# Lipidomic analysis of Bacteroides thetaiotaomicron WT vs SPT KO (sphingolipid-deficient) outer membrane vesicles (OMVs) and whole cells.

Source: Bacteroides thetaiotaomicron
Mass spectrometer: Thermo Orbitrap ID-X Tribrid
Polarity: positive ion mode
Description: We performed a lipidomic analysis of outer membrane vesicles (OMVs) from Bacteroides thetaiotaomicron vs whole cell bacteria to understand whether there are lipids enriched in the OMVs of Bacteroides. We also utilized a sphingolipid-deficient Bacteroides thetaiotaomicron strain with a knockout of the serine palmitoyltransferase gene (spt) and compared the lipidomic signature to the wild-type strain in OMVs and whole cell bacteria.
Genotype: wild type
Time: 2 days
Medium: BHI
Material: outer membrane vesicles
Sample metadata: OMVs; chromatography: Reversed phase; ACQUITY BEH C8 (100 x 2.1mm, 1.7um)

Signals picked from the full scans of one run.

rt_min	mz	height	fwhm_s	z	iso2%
5.01	410.183	6.3e4	3	-	-
5.01	763.396	6.2e4	2	1	-
5.01	399.210	5.2e4	3	-	-
5.01	639.455	5.1e4	2	-	-
5.01	777.412	4.9e4	3	-	-
5.01	776.474	1.5e5	3	1	14
5.01	565.139	7.9e4	4	-	-
5.01	579.154	7.8e4	4	1	-
5.02	732.447	1.0e5	3	1	-
5.03	688.421	8.0e4	2	1	-
5.03	289.274	7.1e4	3	-	-
5.03	374.363	6.6e4	3	-	-
5.03	531.274	6.0e4	5	1	-
5.04	333.300	1.4e5	3	1	-
5.04	371.101	1.1e5	2	1	16
5.04	341.316	9.9e4	2	-	-
5.04	350.327	6.0e4	4	-	-
5.05	355.070	1.3e5	3	1	15
5.07	562.395	6.2e4	3	-	-
5.08	278.245	2.7e5	2	1	-
5.09	474.884	7.2e4	11	-	-
5.09	488.899	6.3e4	11	-	-
5.10	383.277	1.6e5	3	1	-
5.10	549.416	1.6e5	6	2	-
5.10	397.293	1.6e5	3	1	-
5.10	427.303	6.5e4	3	-	-
5.10	251.047	5.4e4	6	-	-
5.11	730.532	2.8e5	3	1	11
5.11	253.128	2.0e5	3	1	-
5.11	449.347	1.7e5	3	1	-
5.11	378.322	1.0e5	3	1	-
5.11	471.329	1.0e5	2	1	-
5.11	774.558	9.9e4	3	1	-
5.11	405.321	6.9e4	3	1	-
5.12	420.912	7.2e4	11	-	-
5.12	333.279	6.1e4	3	-	-
5.13	430.389	8.6e4	3	1	-
5.13	316.953	5.2e4	11	-	-
5.14	468.867	1.6e5	11	-	-
5.14	324.893	1.2e5	12	-	-
5.14	406.896	1.1e5	11	-	-
5.14	450.873	1.0e5	41	-	-
5.14	270.279	1.0e5	2	1	-
5.14	456.864	7.6e4	45	-	-
5.14	256.906	7.5e4	11	-	-
5.14	442.868	5.7e4	12	-	-
5.14	432.896	5.1e4	11	-	-
5.15	583.386	1.9e5	2	1	-
5.15	353.266	1.3e5	3	1	-
5.15	531.274	1.0e5	3	1	-
5.15	328.285	5.6e4	2	-	-
5.15	392.881	5.4e4	12	-	-
5.15	600.325	1.8e5	3	1	-
5.15	454.851	7.5e4	11	-	-
5.15	616.290	6.7e4	2	-	-
5.15	617.315	5.1e4	2	-	-
5.15	608.324	4.8e4	3	-	-
5.16	594.308	1.5e5	3	1	-
5.16	330.197	4.9e4	6	-	-
5.18	441.298	1.2e5	39	-	-
5.18	482.883	1.1e5	12	-	-
5.18	496.898	6.0e4	11	-	-
5.18	394.295	4.8e4	3	-	-
5.19	508.385	1.2e5	2	1	-
5.19	552.411	4.8e4	2	-	-
5.21	611.114	4.9e4	2	-	-
5.22	431.169	3.4e5	4	-	-
5.22	545.385	3.1e5	3	1	-
5.22	287.196	2.5e5	2	-	-
5.22	485.141	1.5e5	8	-	-
5.22	885.578	1.2e5	3	-	-
5.22	717.332	1.0e5	4	-	-
5.22	907.534	9.4e4	3	-	-
5.22	793.318	8.9e4	4	-	-
5.22	366.156	6.1e4	1	-	-
5.23	493.140	3.5e5	5	-	-
5.23	689.359	2.7e5	3	1	-
5.23	340.216	2.2e5	3	-	-
5.23	675.343	2.2e5	3	1	-
5.23	803.575	2.0e5	2	-	-
5.23	809.592	1.9e5	2	-	-
5.23	327.184	1.8e5	3	-	-
5.23	627.388	1.6e5	3	-	-
5.23	439.168	1.5e5	3	-	-
5.23	985.464	1.1e5	2	-	-
5.23	725.330	1.1e5	3	-	-
5.23	913.550	9.0e4	3	-	-
5.23	429.147	8.1e4	3	-	-
5.23	270.279	7.7e4	3	-	-
5.23	648.297	3.5e5	2	2	-
5.23	621.372	2.2e5	3	1	-
5.23	995.473	2.1e5	1	2	-
5.23	1312.148	2.1e5	2	-	-
5.23	710.395	2.0e5	3	1	-
5.23	535.128	1.7e5	8	-	-
5.23	515.095	1.5e5	3	-	-
5.23	507.156	1.3e5	5	-	-
5.23	731.347	1.2e5	3	-	-
5.23	681.360	1.2e5	3	-	-
5.23	758.379	1.2e5	3	-	-
5.23	370.296	1.1e5	2	-	-
5.23	226.180	1.1e5	2	-	-
5.23	468.390	1.0e5	2	-	-
5.23	736.411	1.0e5	3	-	-
5.23	644.263	9.8e4	2	-	-
5.23	744.266	8.9e4	3	-	-
5.23	525.171	8.8e4	2	-	-
5.23	757.347	7.9e4	3	-	-
5.23	443.163	7.7e4	3	-	-
5.23	804.605	7.5e4	3	-	-
5.23	569.127	7.1e4	3	-	-
5.24	721.258	3.1e5	3	1	-
5.24	917.477	3.0e5	2	1	-
5.24	871.562	2.8e5	2	1	-
5.24	716.552	2.7e5	3	1	-
5.24	788.382	2.6e5	2	2	-
5.24	785.905	2.6e5	2	2	-
5.24	735.274	2.5e5	2	-	-
5.24	760.578	2.0e5	3	-	-
5.24	479.124	1.9e5	8	-	-
5.24	1313.621	1.6e5	2	2	-
5.24	344.316	1.3e5	3	-	-
5.24	546.400	1.1e5	3	-	-
5.24	703.375	9.9e4	2	-	-
5.24	666.332	9.4e4	2	-	-
5.24	434.144	9.4e4	3	-	-
5.24	711.315	9.2e4	4	-	-
5.24	880.489	9.1e4	3	-	-
5.24	555.110	6.3e4	3	-	-
5.25	682.364	2.4e5	3	1	-
5.25	428.891	1.6e5	8	-	-
5.25	354.337	1.5e5	3	-	-
5.25	494.143	6.3e4	4	-	-
5.25	420.319	5.8e4	3	-	-
5.25	692.333	5.2e4	3	-	-
5.25	313.274	2.1e5	3	-	-
5.25	331.284	1.4e5	2	-	-
5.25	499.157	1.3e5	8	-	-
5.25	521.112	1.3e5	9	-	-
5.25	364.185	1.2e5	3	-	-
5.25	611.114	6.5e4	5	-	-
5.26	417.336	1.2e5	4	-	-
5.26	376.319	9.3e4	3	-	-
5.26	278.233	7.1e4	64	-	-
5.27	457.329	2.1e5	3	1	-
5.27	918.578	1.8e5	4	1	-
5.27	473.282	5.8e4	3	-	-
5.27	570.458	5.3e4	25	-	-
5.28	940.559	1.6e5	3	1	17
5.28	435.368	1.7e5	3	1	-
5.28	239.149	7.8e4	3	-	-
5.28	265.253	5.5e4	4	-	-
5.28	531.274	5.3e4	3	1	-
5.28	614.448	5.2e4	7	-	-
5.30	338.342	8.1e4	3	1	-
5.30	613.373	1.8e5	2	-	-
5.30	523.404	1.8e5	2	1	-
5.30	607.356	1.5e5	2	1	-
5.30	545.386	1.5e5	2	1	-
5.30	675.344	1.4e5	2	1	-
5.30	689.359	1.3e5	2	-	-
5.30	529.111	1.2e5	8	-	-
5.30	287.196	1.0e5	2	-	-
5.30	621.372	9.4e4	2	-	-
5.30	627.389	7.7e4	2	1	-
5.30	871.563	7.1e4	2	-	-
5.30	681.360	6.4e4	2	-	-
5.30	725.330	5.7e4	2	-	-
5.31	578.437	2.1e5	8	2	-
5.31	445.185	5.4e4	5	-	-
5.32	597.099	1.1e5	9	1	-
5.32	355.284	5.8e4	2	-	-
5.32	395.277	7.8e4	3	-	-
5.32	665.086	5.8e4	6	-	-
5.32	603.116	5.6e4	6	-	-
5.35	347.316	5.2e4	2	-	-
5.37	425.215	7.5e4	18	-	-
5.38	309.276	2.1e5	3	1	-
5.38	324.326	8.3e4	2	1	-
5.39	449.372	2.8e5	2	1	-
5.39	340.394	1.1e5	3	1	-
5.39	378.924	6.4e4	18	-	-
5.41	488.899	6.2e4	15	-	-
5.42	484.856	5.5e4	14	-	-
5.43	381.261	9.4e4	4	1	-
5.44	338.909	1.9e5	18	-	-
5.44	318.876	8.1e4	18	-	-
5.44	385.235	2.6e5	5	1	-
5.44	363.253	1.2e5	4	1	-
5.45	441.298	1.3e5	18	-	-
5.45	386.864	9.0e4	18	-	-
5.45	282.905	8.2e4	19	-	-
5.45	379.282	7.3e4	3	1	-
5.46	392.881	5.9e4	18	-	-
5.47	332.892	1.5e5	18	-	-
5.47	468.867	1.4e5	18	-	-
5.48	400.879	1.8e5	18	-	-
5.48	414.895	1.4e5	18	1	-
5.48	454.851	8.2e4	18	-	-
5.48	234.950	6.6e4	23	-	-
